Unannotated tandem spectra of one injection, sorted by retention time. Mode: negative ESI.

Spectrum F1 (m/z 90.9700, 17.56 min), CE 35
50.0024   53
59.9660   12
62.0871   6
64.0181   13
66.9648   8
74.9895   93
90.9701   999

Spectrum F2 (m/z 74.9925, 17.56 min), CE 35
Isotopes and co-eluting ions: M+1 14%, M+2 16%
74.9926   999

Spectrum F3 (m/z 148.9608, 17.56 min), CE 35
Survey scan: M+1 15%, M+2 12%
74.9925   553
148.9609   999

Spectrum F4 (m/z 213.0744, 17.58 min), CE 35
63.9612   99
64.9690   204
65.9684   13
66.9648   10
92.0493   27
93.0527   34
136.0427   26
137.0463   16
141.0005   33
142.0040   50
147.0998   76
148.1121   16
149.1154   115
156.0115   16
157.0153   19
213.0779   999

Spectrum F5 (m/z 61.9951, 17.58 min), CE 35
60.9919   6
61.9871   999
61.9952   371

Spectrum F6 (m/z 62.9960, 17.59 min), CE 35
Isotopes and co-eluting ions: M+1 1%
62.9961   999

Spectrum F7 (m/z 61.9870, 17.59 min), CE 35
61.9871   999
61.9952   358

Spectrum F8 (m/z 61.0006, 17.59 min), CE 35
60.9919   999

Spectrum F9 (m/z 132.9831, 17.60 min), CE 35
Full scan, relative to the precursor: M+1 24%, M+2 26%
64.0179   5
65.0133   22
67.0289   6
74.9925   83
82.0396   6
91.0289   18
92.0320   7
93.0001   30
106.0399   19
132.9832   999

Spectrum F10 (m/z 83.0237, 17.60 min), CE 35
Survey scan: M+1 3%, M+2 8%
65.0133   20
65.9972   7
83.0238   999

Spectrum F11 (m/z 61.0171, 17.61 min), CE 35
60.9919   999

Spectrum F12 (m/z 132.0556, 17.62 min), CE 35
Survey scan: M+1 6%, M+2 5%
64.0180   76
65.0133   119
67.0289   625
74.9925   144
81.0446   181
91.0289   999
105.0446   316
132.0556   936

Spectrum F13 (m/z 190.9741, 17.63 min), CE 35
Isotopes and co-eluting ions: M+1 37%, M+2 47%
74.9925   7
76.9901   5
90.9701   31
132.9832   17
134.9809   6
150.9585   26
164.9386   63
190.9742   999

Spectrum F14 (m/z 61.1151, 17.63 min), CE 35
60.9919   999

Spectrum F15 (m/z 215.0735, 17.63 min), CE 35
64.9690   10
65.9570   108
66.9648   227
74.9927   24
92.0493   30
93.0526   36
132.9833   27
138.0384   26
139.0419   17
142.9964   44
143.9997   51
144.0080   41
147.0998   78
148.9609   201
149.1155   125
158.0072   17
159.0107   25
171.0194   12
174.9403   43
188.9535   20
192.9511   36
215.0736   999

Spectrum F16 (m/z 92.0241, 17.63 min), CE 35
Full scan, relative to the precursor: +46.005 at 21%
50.0024   82
65.0133   999
92.0241   731

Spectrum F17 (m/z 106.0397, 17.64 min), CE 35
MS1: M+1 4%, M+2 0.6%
64.0180   114
65.0133   157
79.0290   11
106.0398   999

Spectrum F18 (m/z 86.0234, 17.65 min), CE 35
52.3193   83
52.8670   79
53.2566   77
54.0256   90
54.7206   77
55.4100   86
59.6214   97
61.4049   79
72.8183   91
80.2379   83
86.0236   999

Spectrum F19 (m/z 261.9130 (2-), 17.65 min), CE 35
53.5657   56
60.9918   91
61.6380   67
74.9925   292
76.1255   90
108.6564   64
152.8237   69
173.2029   67
176.7026   73
211.6849   74
215.1960   65
215.9366   246
219.4818   66
221.4940   188
222.4441   127
224.9428   163
231.9488   86
235.9337   255
236.4340   127
244.9388   296
245.4398   88
248.9233   160
257.9288   999
258.4293   437
261.9129   786
270.9192   471
271.4178   95
299.5573   73
428.8845   137

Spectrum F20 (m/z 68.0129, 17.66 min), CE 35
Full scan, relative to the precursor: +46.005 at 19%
50.0024   403
65.9973   30
68.0130   999

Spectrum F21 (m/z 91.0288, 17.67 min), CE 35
50.0024   257
59.9661   45
61.0654   28
64.0180   60
74.9895   488
84.9441   27
91.0289   999

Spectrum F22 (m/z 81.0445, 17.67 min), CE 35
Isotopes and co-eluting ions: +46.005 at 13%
64.0180   47
65.0133   168
66.8804   8
66.9263   8
81.0445   999

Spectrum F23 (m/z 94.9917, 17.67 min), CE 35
76.9688   999
94.9917   289

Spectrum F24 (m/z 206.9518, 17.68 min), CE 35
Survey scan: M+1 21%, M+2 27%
74.9925   14
132.9832   62
188.9412   7
206.9518   999

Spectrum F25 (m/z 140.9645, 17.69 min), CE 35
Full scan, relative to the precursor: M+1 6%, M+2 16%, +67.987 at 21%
63.9612   42
74.9926   999

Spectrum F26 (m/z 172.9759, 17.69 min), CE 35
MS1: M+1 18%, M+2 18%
74.9925   495
90.9701   139
132.0556   77
132.9833   999
146.0352   55
154.9469   70
154.9588   138
172.9760   871

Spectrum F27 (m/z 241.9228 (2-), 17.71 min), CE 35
66.8771   118
70.1243   102
72.9455   95
72.9651   104
74.9925   899
75.9931   126
76.2507   108
94.7884   98
131.8141   99
135.7340   98
154.4940   101
169.4918   101
172.8689   97
176.4658   116
179.8866   103
202.9539   154
215.0933   112
215.4559   111
215.9437   461
216.4438   253
220.4208   302
228.9038   101
228.9330   999
228.9442   146
229.4334   248
229.9334   136
237.9363   98
238.4492   107
241.9224   835
247.2700   98
250.9386   126
251.4384   100
254.8999   102
329.9376   127
330.9148   119
355.7783   103

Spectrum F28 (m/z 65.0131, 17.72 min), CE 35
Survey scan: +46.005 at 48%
64.0055   21
65.0133   999

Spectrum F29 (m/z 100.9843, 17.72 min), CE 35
56.9945   333
58.0286   450
60.9918   214
74.9926   999
84.0155   97
96.0002   106

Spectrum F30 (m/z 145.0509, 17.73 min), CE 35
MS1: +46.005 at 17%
64.0180   58
65.0133   49
77.0133   82
100.9247   58
104.0242   53
118.0399   999
145.0509   346

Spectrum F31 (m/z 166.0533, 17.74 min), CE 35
79.9561   494
80.9640   34
81.0447   24
82.0399   38
97.0396   37
109.0396   29
122.0320   20
124.0506   91
166.0536   999

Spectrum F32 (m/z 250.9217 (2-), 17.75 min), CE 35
64.2009   145
74.9926   422
96.7792   151
110.1783   125
123.7481   131
136.4925   137
198.0957   133
202.9474   276
210.9077   572
212.0896   135
214.9261   228
215.9376   633
217.2820   127
224.9150   206
224.9313   235
224.9423   999
225.4425   386
232.9367   135
232.9526   206
237.9044   551
237.9197   310
237.9332   800
238.4052   179
238.4333   362
239.8908   125
250.9227   385
259.9073   218
259.9254   186
268.9084   276
268.9380   240
268.9651   590
276.9428   876
287.5193   172
294.9538   159
451.5682   151
476.5842   146

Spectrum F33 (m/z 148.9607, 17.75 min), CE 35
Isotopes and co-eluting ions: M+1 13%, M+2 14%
74.9925   552
106.0398   33
148.9609   999

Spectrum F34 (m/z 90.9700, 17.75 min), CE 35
50.0024   61
59.9661   12
64.0181   17
71.0161   6
74.9895   89
90.9701   999

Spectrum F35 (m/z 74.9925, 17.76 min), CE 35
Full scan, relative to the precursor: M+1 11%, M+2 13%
74.9926   999

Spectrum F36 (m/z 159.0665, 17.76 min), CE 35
65.0133   451
65.9972   46
66.0084   48
74.9926   849
76.9902   167
78.9176   999
89.0133   77
90.0084   91
90.9700   114
91.0288   114
92.9660   54
93.0526   230
97.0645   47
106.0399   775
115.0753   52
116.0242   84
118.0399   253
118.9409   442
119.0480   168
132.0189   41
132.0557   576
132.9831   98
135.9815   101
136.9516   127
140.9645   96
144.0428   78
159.0667   687

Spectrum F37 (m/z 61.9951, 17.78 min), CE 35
60.9919   5
61.9871   999
61.9952   375

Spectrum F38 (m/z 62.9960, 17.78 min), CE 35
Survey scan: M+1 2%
60.9919   6
62.9961   999

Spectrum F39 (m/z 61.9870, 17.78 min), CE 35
61.9871   999
61.9952   347

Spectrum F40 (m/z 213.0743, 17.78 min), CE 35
63.9612   109
64.9690   212
65.9684   13
92.0493   31
93.0527   31
136.0428   29
137.0464   18
141.0005   35
142.0041   49
146.0965   10
147.0998   74
148.1122   16
149.1155   117
156.0114   16
157.0151   24
213.0779   999

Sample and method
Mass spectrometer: Q Exactive
Study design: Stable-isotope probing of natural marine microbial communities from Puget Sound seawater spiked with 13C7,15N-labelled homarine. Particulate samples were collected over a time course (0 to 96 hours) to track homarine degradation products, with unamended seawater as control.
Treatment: 13C7,15N-labelled homarine
Latitude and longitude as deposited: 48.15 N, 123.01 W
Material: marine particulate matter on filter
Setting: Puget Sound seawater, 8 m depth, summer
Time: 0 hours
Dose: 90 nM
Method: HILIC negative mode DDA
Data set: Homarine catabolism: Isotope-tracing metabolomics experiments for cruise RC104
